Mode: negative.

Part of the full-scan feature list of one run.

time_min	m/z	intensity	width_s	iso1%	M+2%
1.40	637.100	8.1e1	10	34	-
1.40	772.966	5.6e1	9	-	-
1.41	361.035	1.8e2	11	-	-
1.42	1028.121	6.5e1	10	-	-
1.43	357.987	3.4e3	25	-	-
1.43	1024.133	1.1e3	10	41	-
1.43	718.037	1.6e2	9	-	-
1.43	1027.132	1.4e2	10	-	-
1.43	1421.128	9.1e1	10	56	62
1.43	666.098	5.1e1	3	-	-
1.44	1421.112	8.5e1	8	-	-
1.45	361.032	1.7e2	8	-	-
1.45	455.988	4.9e1	7	-	-
1.45	1026.133	3.8e2	9	-	-
1.45	456.944	9.8e1	15	-	-
1.45	1077.044	5.6e1	11	-	-
1.46	718.026	1.8e2	5	-	-
1.46	815.987	7.0e1	10	45	-
1.47	666.087	9.5e1	4	-	-
1.47	705.051	6.4e1	7	-	-
1.47	1690.243	6.0e1	7	76	-
1.48	703.058	1.6e2	8	-	-
1.48	665.102	1.6e2	9	-	-
1.48	457.962	7.7e1	5	-	-
1.48	307.074	6.2e1	7	-	-
1.49	306.073	3.4e2	8	15	-
1.49	272.086	1.2e2	5	-	-
1.49	667.090	7.1e1	8	-	-
1.49	254.076	6.9e1	8	-	-
1.49	344.029	4.9e1	6	-	-
1.51	839.119	6.6e1	8	-	-
1.55	540.051	1.9e2	6	20	-
1.55	1022.119	6.7e1	5	66	-
1.56	540.044	1.9e2	7	-	-
1.56	1021.124	1.7e2	6	42	27
1.56	428.945	5.2e1	8	-	-
1.60	290.985	6.0e1	4	-	-
1.60	1151.994	5.8e1	11	40	-
1.62	772.966	9.6e1	14	-	-
1.62	456.945	9.1e1	4	-	-
1.63	692.009	5.3e1	6	-	-
1.64	868.938	7.9e1	7	45	-
1.65	739.034	2.4e2	13	-	-
1.65	770.967	2.4e2	12	-	-
1.66	290.981	8.9e1	4	-	-
1.66	743.009	6.8e1	12	-	-
1.67	758.006	1.2e2	17	-	-
1.67	690.008	2.0e2	13	32	22
1.67	1114.042	1.0e2	7	-	-
1.67	1134.998	5.5e1	9	-	-
1.68	437.980	6.2e2	9	14	17
1.68	717.052	6.1e2	9	26	26
1.68	1100.053	8.6e1	8	-	-
1.68	740.040	7.9e1	12	-	-
1.68	762.110	6.5e1	5	44	-
1.68	179.996	5.6e1	9	-	-
1.68	850.926	5.5e1	9	57	52
1.69	359.016	2.2e3	26	-	-
1.69	360.011	2.0e3	27	-	-
1.69	358.594	1.1e3	9	-	-
1.69	358.467	1.0e3	8	-	-
1.69	769.963	8.0e2	12	-	-
1.69	1128.998	3.4e2	10	-	-
1.69	259.010	3.2e2	12	-	-
1.69	358.313	2.0e2	5	-	-
1.69	637.098	1.3e2	9	28	23
1.69	248.843	9.2e1	12	-	-
1.69	227.022	7.7e1	10	-	-
1.69	767.967	6.9e1	11	26	-
1.69	834.962	6.7e1	9	-	-
1.69	278.071	5.6e1	5	-	-
1.70	1130.004	6.7e2	10	53	53
1.70	741.017	3.1e2	12	25	-
1.70	161.984	2.3e2	12	-	-
1.70	116.016	1.9e2	9	-	-
1.70	797.010	1.1e2	7	-	-
1.70	362.030	1.1e2	10	-	-
1.70	241.001	9.6e1	7	-	-
1.70	195.032	8.5e1	12	-	-
1.70	1135.993	5.7e1	3	62	-
1.71	361.039	2.3e2	13	-	-
1.71	771.963	2.2e2	12	-	-
1.71	274.988	2.1e2	12	12	15
1.71	290.985	8.6e1	4	-	-
1.71	867.931	6.7e1	11	-	-
1.71	195.973	5.8e1	12	-	-
1.72	607.917	5.1e1	4	-	-
1.73	526.944	1.3e2	7	49	25
1.73	248.848	9.2e1	4	-	-
1.78	456.940	7.8e1	6	-	-
1.89	427.142	1.0e2	3	-	-
1.89	611.135	8.0e2	4	26	14
1.89	664.046	8.5e1	4	-	-
1.89	665.057	6.8e1	5	-	-
1.89	306.077	5.3e1	5	-	-
1.91	513.141	2.1e2	5	24	-
1.97	645.176	1.3e2	4	28	-
1.97	515.159	1.1e2	4	-	-
1.98	763.206	1.2e2	4	31	-
2.02	647.200	1.0e2	3	-	-
